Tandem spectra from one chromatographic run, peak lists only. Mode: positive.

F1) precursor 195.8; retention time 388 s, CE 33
163.8, 100
181.6, 5

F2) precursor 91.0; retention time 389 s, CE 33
89.9, 100
90.9, 19

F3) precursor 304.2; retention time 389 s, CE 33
287.0, 100
286.4, 44
199.2, 21
285.5, 5
198.6, 4

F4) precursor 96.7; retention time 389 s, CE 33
96.9, 100
54.9, 1
69.0, 1

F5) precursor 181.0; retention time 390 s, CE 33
134.0, 100
133.0, 64
163.0, 26
135.1, 21
148.9, 7
162.0, 6
132.0, 4

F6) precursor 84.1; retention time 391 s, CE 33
83.8, 100
55.0, 1

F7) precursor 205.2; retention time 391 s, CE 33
187.1, 100
186.1, 56
169.9, 27
169.0, 10
188.1, 6
148.9, 5

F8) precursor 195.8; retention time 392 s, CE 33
163.8, 100
181.9, 5

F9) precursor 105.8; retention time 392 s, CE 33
105.9, 100
87.8, 13
88.9, 9
72.9, 6
86.9, 5
59.9, 1
76.9, 1
91.0, 1

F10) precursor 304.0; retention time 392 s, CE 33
286.8, 100
199.1, 20
286.0, 5

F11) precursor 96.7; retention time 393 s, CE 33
96.8, 100
68.9, 1
67.9, 1

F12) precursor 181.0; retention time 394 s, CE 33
134.0, 100
132.9, 64
163.0, 24
135.0, 21
148.9, 9
162.0, 5

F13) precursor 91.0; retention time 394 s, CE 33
90.0, 100
91.0, 21

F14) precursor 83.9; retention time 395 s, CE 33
83.9, 100

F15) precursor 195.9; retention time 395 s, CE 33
163.9, 100
181.8, 5

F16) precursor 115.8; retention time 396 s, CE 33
83.9, 100
116.0, 80
96.8, 15
97.9, 4
86.8, 3
87.9, 3

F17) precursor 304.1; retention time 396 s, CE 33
287.0, 100
286.2, 23
199.1, 21

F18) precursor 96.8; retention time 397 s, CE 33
96.9, 100
69.0, 1

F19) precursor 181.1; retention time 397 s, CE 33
134.0, 100
133.1, 76
135.1, 26
163.1, 21
148.9, 12
162.1, 6
132.2, 5

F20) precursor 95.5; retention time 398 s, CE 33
94.9, 100
96.0, 78

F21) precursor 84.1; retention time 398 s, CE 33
83.9, 100
83.1, 3

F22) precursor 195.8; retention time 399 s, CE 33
163.8, 100
181.7, 5

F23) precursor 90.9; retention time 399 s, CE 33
90.9, 100
61.9, 4

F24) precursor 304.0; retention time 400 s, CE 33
287.0, 100
286.4, 28
199.0, 24
285.6, 6
111.0, 3

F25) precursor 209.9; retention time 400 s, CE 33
177.9, 100
192.9, 22
195.6, 7
163.9, 6
192.1, 5

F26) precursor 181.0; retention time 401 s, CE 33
133.9, 100
133.0, 61
163.0, 30
135.0, 21
149.1, 14
161.8, 6
132.1, 6

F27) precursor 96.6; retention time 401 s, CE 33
96.9, 100
79.0, 1

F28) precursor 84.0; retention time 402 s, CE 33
83.9, 100
82.9, 2

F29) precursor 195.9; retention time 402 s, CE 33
163.7, 100
181.7, 5

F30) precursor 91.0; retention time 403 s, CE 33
90.9, 100
62.0, 2
74.0, 1
62.9, 1

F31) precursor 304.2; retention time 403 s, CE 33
286.9, 100
199.1, 17

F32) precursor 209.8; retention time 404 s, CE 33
177.9, 100
192.9, 20
163.9, 6
192.3, 6
177.0, 5
195.9, 4
191.1, 4
134.1, 3

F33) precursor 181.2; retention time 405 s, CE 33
133.9, 100
133.0, 62
135.0, 26
163.0, 22
149.1, 12
162.0, 6
164.0, 3
131.9, 3

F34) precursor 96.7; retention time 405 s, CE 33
96.9, 100
54.9, 1

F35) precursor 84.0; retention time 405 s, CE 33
83.9, 100
83.1, 4

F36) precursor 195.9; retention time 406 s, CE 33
163.8, 100
163.0, 10
181.8, 5

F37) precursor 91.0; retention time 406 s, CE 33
90.9, 100
62.0, 4

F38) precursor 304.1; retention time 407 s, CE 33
286.9, 100
199.1, 21
286.0, 13

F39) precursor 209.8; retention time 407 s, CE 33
177.8, 100
192.8, 25
195.8, 6
163.9, 6
133.9, 4
191.1, 4
135.0, 4

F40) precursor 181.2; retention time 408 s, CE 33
133.9, 100
132.9, 55
135.0, 33
163.0, 15
148.9, 12
161.9, 5
135.9, 4
164.0, 3

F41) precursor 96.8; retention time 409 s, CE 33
96.8, 100
78.9, 1
54.9, 1

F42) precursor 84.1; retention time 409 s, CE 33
83.9, 100

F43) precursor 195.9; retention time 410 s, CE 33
163.9, 100
163.2, 20
178.0, 5
181.9, 5
177.0, 4

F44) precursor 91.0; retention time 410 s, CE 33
90.9, 100
73.0, 4
74.0, 3

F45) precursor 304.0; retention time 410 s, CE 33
286.8, 100
199.2, 17

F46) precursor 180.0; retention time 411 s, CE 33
132.9, 100
163.1, 91
134.0, 85
132.1, 24
162.1, 23
134.9, 20
151.0, 14
147.0, 14
161.0, 12
152.1, 4
123.1, 4
180.2, 4

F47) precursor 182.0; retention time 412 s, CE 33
134.0, 100
132.9, 46
135.0, 39
163.9, 6
148.9, 5
135.9, 5
163.0, 4
162.0, 3

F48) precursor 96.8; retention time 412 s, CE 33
96.9, 100
78.9, 1
69.1, 1

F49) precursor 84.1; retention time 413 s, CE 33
83.8, 100

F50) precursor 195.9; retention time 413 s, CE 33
163.9, 100
162.9, 28
178.1, 11
177.1, 9
179.1, 5
181.7, 4

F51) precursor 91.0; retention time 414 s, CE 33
91.0, 100
73.0, 3
61.9, 3

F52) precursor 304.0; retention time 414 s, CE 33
286.8, 100
199.1, 20
285.9, 3

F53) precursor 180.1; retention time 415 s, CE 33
163.0, 100
134.0, 95
133.0, 89
135.0, 24
132.1, 20
162.1, 18
161.0, 11
151.0, 9
146.9, 6
152.0, 5
123.1, 4
180.1, 3

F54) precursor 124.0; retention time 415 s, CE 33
106.9, 100
124.0, 72
67.9, 9
105.9, 4

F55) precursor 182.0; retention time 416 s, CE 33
134.1, 100
133.0, 49
135.0, 40
163.9, 13
136.0, 6
163.0, 5
162.0, 3
165.1, 3
148.9, 3

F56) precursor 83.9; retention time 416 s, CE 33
83.9, 100
83.1, 3

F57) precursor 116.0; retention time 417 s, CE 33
83.9, 100
116.0, 68
96.8, 8
86.9, 3

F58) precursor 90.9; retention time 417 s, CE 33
91.0, 100
62.0, 4

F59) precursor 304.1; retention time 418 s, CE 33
286.8, 100
199.1, 15
285.6, 4

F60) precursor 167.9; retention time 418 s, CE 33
149.9, 100
150.9, 70
148.9, 58
140.1, 38
120.9, 37
122.0, 25
138.9, 21
83.8, 19
135.0, 17
123.0, 11
131.8, 7
135.9, 5
85.0, 5
125.0, 5
168.1, 4
119.8, 3
131.1, 3
126.0, 3

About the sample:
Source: Nicotiana tabacum
Method: LC-MS positive ion mode, Thermo LTQ
Material: leaf
Strain: White Burley
Study: M-CMV infected Nicotiana tabacum
